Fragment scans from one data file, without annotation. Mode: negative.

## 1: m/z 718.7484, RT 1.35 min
1. (78.9577,999)
2. (89.0239,47)
3. (92.9270,582)
4. (94.9242,403)
5. (96.9210,87)
6. (96.9589,150)
7. (96.9684,249)
8. (116.9270,87)
9. (124.0061,46)
10. (128.0346,58)
11. (130.0854,108)
12. (134.0457,165)
13. (137.1302,57)
14. (150.0415,126)
15. (168.0450,54)
16. (260.8882,47)
17. (282.0837,83)
18. (301.0275,94)
19. (305.0940,50)
20. (322.8468,67)
21. (384.8175,47)
22. (424.7925,66)

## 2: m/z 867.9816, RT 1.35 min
1. (78.9578,999)
2. (92.9268,636)
3. (94.9241,429)
4. (96.9589,163)
5. (96.9681,275)
6. (130.0855,160)
7. (134.0457,240)
8. (141.0155,80)
9. (150.0415,107)
10. (177.9755,91)
11. (218.7790,86)
12. (228.8663,88)
13. (237.0876,107)
14. (300.9995,127)
15. (301.0331,172)
16. (504.6772,92)
17. (734.6096,88)

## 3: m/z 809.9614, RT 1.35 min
1. (78.9578,999)
2. (92.9270,871)
3. (94.9241,481)
4. (96.9589,181)
5. (96.9681,340)
6. (130.0855,204)
7. (134.0457,185)
8. (137.0337,85)
9. (137.9579,75)
10. (150.0415,99)
11. (152.8808,82)
12. (158.9251,104)
13. (168.0450,124)
14. (292.8118,113)
15. (301.0275,267)
16. (309.8105,122)
17. (388.4246,79)
18. (411.7630,98)

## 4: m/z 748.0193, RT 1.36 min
1. (78.9576,999)
2. (92.9268,372)
3. (94.9243,213)
4. (96.9210,56)
5. (96.9589,86)
6. (96.9681,271)
7. (130.0854,99)
8. (134.0457,74)
9. (150.0415,71)
10. (180.9068,103)
11. (198.9157,241)
12. (216.9287,70)
13. (238.9087,89)
14. (240.9273,203)
15. (260.8882,59)
16. (262.9084,163)
17. (282.0379,113)
18. (300.9490,62)
19. (301.0163,100)
20. (312.9485,107)
21. (401.9928,122)
22. (444.0120,80)

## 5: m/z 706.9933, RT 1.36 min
1. (78.9577,999)
2. (92.9269,526)
3. (94.9240,321)
4. (96.9210,122)
5. (96.9589,117)
6. (96.9680,284)
7. (116.9270,62)
8. (130.0854,85)
9. (134.0457,113)
10. (137.1302,56)
11. (141.0155,57)
12. (150.0415,120)
13. (168.0450,82)
14. (198.9161,86)
15. (226.0053,52)
16. (240.9273,71)
17. (241.0116,78)
18. (301.0107,127)
19. (312.9485,66)
20. (323.0275,147)
21. (384.8175,63)
22. (424.9806,57)

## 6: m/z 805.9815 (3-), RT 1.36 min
1. (168.0473,615)
2. (237.0916,462)
3. (262.9084,541)
4. (300.8650,557)
5. (301.0275,515)
6. (312.9485,404)
7. (322.8468,880)
8. (326.0401,565)
9. (346.0537,762)
10. (364.8586,999)
11. (371.0488,393)
12. (384.8175,691)
13. (408.0125,360)
14. (424.8019,564)
15. (446.7769,983)
16. (448.0061,415)
17. (464.7917,448)
18. (526.7481,497)
19. (544.7568,355)
20. (695.8580,355)
21. (751.9902,367)
22. (752.6327,401)

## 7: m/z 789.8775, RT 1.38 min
1. (78.9577,999)
2. (92.9267,500)
3. (94.9242,318)
4. (96.9589,115)
5. (96.9681,254)
6. (116.8619,81)
7. (130.0871,139)
8. (134.0457,235)
9. (168.0450,107)
10. (246.1991,60)
11. (300.9995,73)
12. (301.0331,110)
13. (346.0537,71)
14. (451.6832,67)
15. (626.8659,66)

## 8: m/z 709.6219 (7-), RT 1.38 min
1. (346.0537,380)
2. (384.8175,368)
3. (424.7939,999)
4. (442.7992,361)
5. (444.7662,141)
6. (446.7769,123)
7. (460.7841,423)
8. (462.7869,178)
9. (526.7610,247)
10. (544.7704,245)
11. (571.9260,272)
12. (603.9905,122)
13. (607.0296,210)
14. (611.1445,133)
15. (650.0330,216)
16. (650.6918,135)
17. (655.8721,175)
18. (673.8506,457)
19. (691.8553,133)
20. (1391.0774,131)
21. (2200.4460,133)
22. (3090.9631,127)

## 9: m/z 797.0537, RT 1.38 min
1. (59.0127,135)
2. (78.9576,887)
3. (90.0132,113)
4. (92.9268,999)
5. (94.9241,507)
6. (96.9210,135)
7. (96.9691,297)
8. (104.9031,90)
9. (130.0855,127)
10. (134.0457,181)
11. (141.0155,196)
12. (167.0415,118)
13. (168.0473,112)
14. (236.0642,207)
15. (249.0900,111)
16. (294.0692,106)
17. (301.0331,128)
18. (304.9396,99)
19. (306.1436,204)
20. (326.0401,266)
21. (328.0592,300)
22. (574.9184,114)

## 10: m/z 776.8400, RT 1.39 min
1. (78.9577,999)
2. (92.9268,623)
3. (94.9242,460)
4. (96.9589,125)
5. (96.9681,245)
6. (130.0855,97)
7. (134.0457,144)
8. (137.1302,123)
9. (158.9230,131)
10. (210.9993,111)
11. (257.2356,97)
12. (300.9995,202)
13. (318.3972,95)
14. (365.8932,108)
15. (662.9799,95)

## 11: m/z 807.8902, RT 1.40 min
1. (78.9577,999)
2. (92.9268,474)
3. (94.9240,360)
4. (96.9589,87)
5. (96.9681,198)
6. (130.0855,67)
7. (134.0457,205)
8. (237.0916,73)
9. (267.1229,60)
10. (282.8584,74)
11. (300.8650,57)
12. (300.9939,67)
13. (301.0275,120)
14. (322.8468,106)
15. (343.6954,68)
16. (346.0537,106)
17. (364.8586,62)
18. (373.1447,81)
19. (424.8019,92)
20. (447.9959,65)
21. (570.0219,60)
22. (612.7696,62)

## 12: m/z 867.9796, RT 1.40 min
1. (78.9577,999)
2. (92.9271,496)
3. (94.9242,337)
4. (96.9579,95)
5. (96.9681,250)
6. (116.9270,110)
7. (130.0855,150)
8. (134.0457,230)
9. (168.0473,107)
10. (301.0107,189)

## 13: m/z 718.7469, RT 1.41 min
1. (78.9576,999)
2. (92.9266,498)
3. (94.9241,369)
4. (96.9589,134)
5. (96.9681,130)
6. (128.0346,71)
7. (130.0855,87)
8. (134.0457,114)
9. (156.1404,49)
10. (168.0450,95)
11. (248.8749,54)
12. (298.9470,50)
13. (301.0219,147)
14. (565.8807,64)
15. (566.7343,59)

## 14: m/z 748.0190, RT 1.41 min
1. (78.9578,999)
2. (89.0230,49)
3. (92.9271,331)
4. (94.9237,170)
5. (96.9589,119)
6. (96.9683,219)
7. (130.0854,51)
8. (134.0457,95)
9. (137.1302,51)
10. (180.9068,93)
11. (198.9165,224)
12. (216.9287,77)
13. (238.9087,154)
14. (240.9279,292)
15. (262.9084,150)
16. (282.0379,84)
17. (301.0051,79)
18. (312.9485,65)
19. (401.9928,154)
20. (424.7925,56)
21. (424.9806,87)
22. (444.0020,85)

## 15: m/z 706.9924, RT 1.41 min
1. (78.9577,999)
2. (92.9269,627)
3. (94.9241,397)
4. (96.9589,126)
5. (96.9681,311)
6. (98.8621,57)
7. (116.9718,115)
8. (130.0871,82)
9. (134.0457,164)
10. (137.1302,75)
11. (172.2183,55)
12. (180.9068,86)
13. (237.0916,79)
14. (240.9273,109)
15. (241.0116,141)
16. (260.8882,105)
17. (262.9084,89)
18. (301.0051,116)
19. (312.9485,124)
20. (323.0275,208)
21. (384.8256,76)
22. (401.0255,59)

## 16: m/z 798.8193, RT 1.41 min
1. (72.9918,100)
2. (78.9576,999)
3. (92.9267,819)
4. (94.9238,484)
5. (96.9589,110)
6. (96.9681,277)
7. (130.0871,146)
8. (134.0457,290)
9. (138.9672,103)
10. (141.0155,107)
11. (168.0450,112)
12. (300.9995,212)
13. (301.0387,223)
14. (322.8468,132)
15. (451.7553,131)
16. (562.9012,117)

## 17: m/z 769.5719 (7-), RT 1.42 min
1. (379.6909,137)
2. (384.8175,251)
3. (436.8775,189)
4. (446.7769,346)
5. (460.7841,237)
6. (464.7810,340)
7. (503.9477,212)
8. (518.8181,259)
9. (520.7391,155)
10. (536.8320,250)
11. (544.7704,205)
12. (602.8765,171)
13. (653.8741,923)
14. (660.6769,310)
15. (662.6868,247)
16. (671.8872,999)
17. (695.8580,280)
18. (751.9902,202)
19. (752.6327,217)
20. (1613.1195,175)
21. (2103.8003,226)
22. (2664.8240,169)

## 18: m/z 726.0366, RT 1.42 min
1. (78.9576,999)
2. (92.9269,483)
3. (94.9239,309)
4. (96.9589,117)
5. (96.9678,292)
6. (116.9270,71)
7. (130.0854,60)
8. (134.0457,78)
9. (158.9251,137)
10. (173.0022,52)
11. (176.9350,54)
12. (198.9161,186)
13. (213.0742,54)
14. (226.0053,51)
15. (240.9273,193)
16. (282.0379,96)
17. (301.0275,84)
18. (312.9485,124)
19. (322.8468,54)
20. (401.9928,149)
21. (444.0120,58)
22. (628.0639,92)

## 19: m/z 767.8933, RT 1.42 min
1. (78.9576,999)
2. (92.9267,422)
3. (94.9239,351)
4. (96.9589,146)
5. (96.9681,195)
6. (124.0061,81)
7. (130.0854,55)
8. (134.0456,305)
9. (211.0025,91)
10. (224.1601,63)
11. (225.8449,69)
12. (234.2294,59)
13. (301.0219,186)
14. (312.9485,72)
15. (429.9901,131)
16. (442.9993,73)
17. (446.7769,96)
18. (540.8874,72)
19. (660.0939,74)

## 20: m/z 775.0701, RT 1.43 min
1. (78.9579,999)
2. (92.9272,678)
3. (94.9242,381)
4. (96.9681,246)
5. (103.0659,90)
6. (130.0854,122)
7. (134.0457,233)
8. (167.0415,120)
9. (185.9875,90)
10. (213.0942,83)
11. (224.8752,93)
12. (236.0642,199)
13. (249.0858,92)
14. (254.9435,97)
15. (300.9995,194)
16. (301.0387,203)
17. (306.1436,207)
18. (326.0401,326)
19. (328.0620,475)
20. (394.8305,91)
21. (490.8259,99)
22. (508.9393,93)

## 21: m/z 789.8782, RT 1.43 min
1. (78.9579,999)
2. (92.9269,411)
3. (94.9234,266)
4. (96.9210,75)
5. (96.9589,105)
6. (96.9681,169)
7. (116.9270,119)
8. (116.9704,88)
9. (134.0456,296)
10. (261.1371,65)
11. (271.2380,71)
12. (301.0107,130)
13. (344.0240,66)
14. (429.9901,81)
15. (432.1809,67)

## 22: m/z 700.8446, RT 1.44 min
1. (51.0526,61)
2. (78.9578,999)
3. (83.9934,54)
4. (92.9271,699)
5. (94.9244,382)
6. (96.9589,174)
7. (96.9681,235)
8. (116.9270,67)
9. (116.9704,66)
10. (128.0346,60)
11. (134.0457,269)
12. (192.9231,59)
13. (230.8566,81)
14. (287.7313,65)
15. (301.0331,147)
16. (322.8531,79)
17. (332.8049,134)
18. (349.8019,131)
19. (434.7483,152)
20. (446.2401,71)
21. (451.7580,273)
22. (651.7087,63)

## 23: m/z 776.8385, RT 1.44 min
1. (78.9577,999)
2. (92.9268,548)
3. (94.9242,348)
4. (96.9589,195)
5. (96.9681,238)
6. (103.0783,81)
7. (113.8770,77)
8. (124.8749,98)
9. (134.0457,209)
10. (158.9251,128)
11. (292.8118,98)
12. (300.9995,178)
13. (301.0331,123)
14. (309.8164,214)
15. (328.0592,103)
16. (380.7175,100)
17. (440.0413,104)
18. (561.1133,105)

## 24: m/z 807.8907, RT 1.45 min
1. (59.0122,73)
2. (78.9579,999)
3. (92.9270,398)
4. (94.9242,195)
5. (96.9589,102)
6. (96.9681,214)
7. (134.0457,250)
8. (248.2481,67)
9. (263.2152,63)
10. (299.2468,65)
11. (301.0163,168)
12. (322.8468,134)
13. (323.0275,65)
14. (339.2920,69)
15. (346.0537,115)
16. (357.1715,68)
17. (402.8074,71)
18. (424.7925,101)

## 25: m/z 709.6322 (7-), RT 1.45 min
1. (346.0537,311)
2. (384.8175,243)
3. (401.9928,198)
4. (424.7927,999)
5. (442.7992,410)
6. (460.7948,211)
7. (508.7544,130)
8. (520.7519,159)
9. (526.7610,237)
10. (535.0073,137)
11. (535.2466,142)
12. (544.7704,242)
13. (566.7054,121)
14. (571.9260,189)
15. (602.7335,198)
16. (607.0296,244)
17. (650.0330,203)
18. (655.8722,121)
19. (673.8506,480)
20. (674.8470,125)
21. (691.8553,207)
22. (2306.8784,120)

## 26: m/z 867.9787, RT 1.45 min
1. (61.9871,117)
2. (78.9578,999)
3. (92.9273,512)
4. (94.9242,225)
5. (96.9589,100)
6. (96.9681,308)
7. (116.9283,115)
8. (134.0457,165)
9. (165.2164,103)
10. (301.0163,375)
11. (364.8511,108)
12. (467.7968,103)
13. (538.1966,121)
14. (797.9374,114)

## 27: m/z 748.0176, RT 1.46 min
1. (78.9578,999)
2. (92.9272,251)
3. (94.9242,149)
4. (96.9589,68)
5. (96.9681,216)
6. (134.0457,132)
7. (180.9068,90)
8. (198.9170,252)
9. (238.9087,95)
10. (240.9276,272)
11. (262.9066,172)
12. (282.0379,152)
13. (300.0487,55)
14. (300.9995,63)
15. (301.0331,68)
16. (302.2422,46)
17. (312.9485,74)
18. (355.9284,51)
19. (401.9928,160)
20. (424.9712,63)
21. (529.9553,53)
22. (628.0470,54)

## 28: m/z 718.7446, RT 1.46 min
1. (78.9578,999)
2. (89.0240,70)
3. (92.9270,606)
4. (94.9243,403)
5. (96.9210,79)
6. (96.9589,159)
7. (96.9681,228)
8. (134.0457,149)
9. (301.0163,177)
10. (384.8175,99)
11. (464.7810,103)

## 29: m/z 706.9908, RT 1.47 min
1. (78.9578,999)
2. (92.9271,367)
3. (94.9234,247)
4. (96.9210,54)
5. (96.9589,124)
6. (96.9682,351)
7. (111.0188,65)
8. (116.9718,85)
9. (134.0457,166)
10. (150.0395,59)
11. (180.9068,65)
12. (198.9191,92)
13. (210.9993,63)
14. (240.9273,103)
15. (241.0116,146)
16. (262.9084,70)
17. (301.0275,151)
18. (312.9485,114)
19. (323.0275,177)
20. (328.2698,60)
21. (384.8175,69)
22. (565.7218,62)

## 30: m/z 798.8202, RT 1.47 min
1. (59.0127,137)
2. (78.9578,999)
3. (92.9270,532)
4. (94.9232,347)
5. (96.9589,148)
6. (96.9681,176)
7. (134.0457,394)
8. (141.0173,126)
9. (203.2192,96)
10. (301.0275,262)
11. (321.1349,92)
12. (384.8175,106)
13. (451.7553,114)

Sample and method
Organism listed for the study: Rattus norvegicus
MS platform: Thermo Q Exactive HF-X Orbitrap
Method: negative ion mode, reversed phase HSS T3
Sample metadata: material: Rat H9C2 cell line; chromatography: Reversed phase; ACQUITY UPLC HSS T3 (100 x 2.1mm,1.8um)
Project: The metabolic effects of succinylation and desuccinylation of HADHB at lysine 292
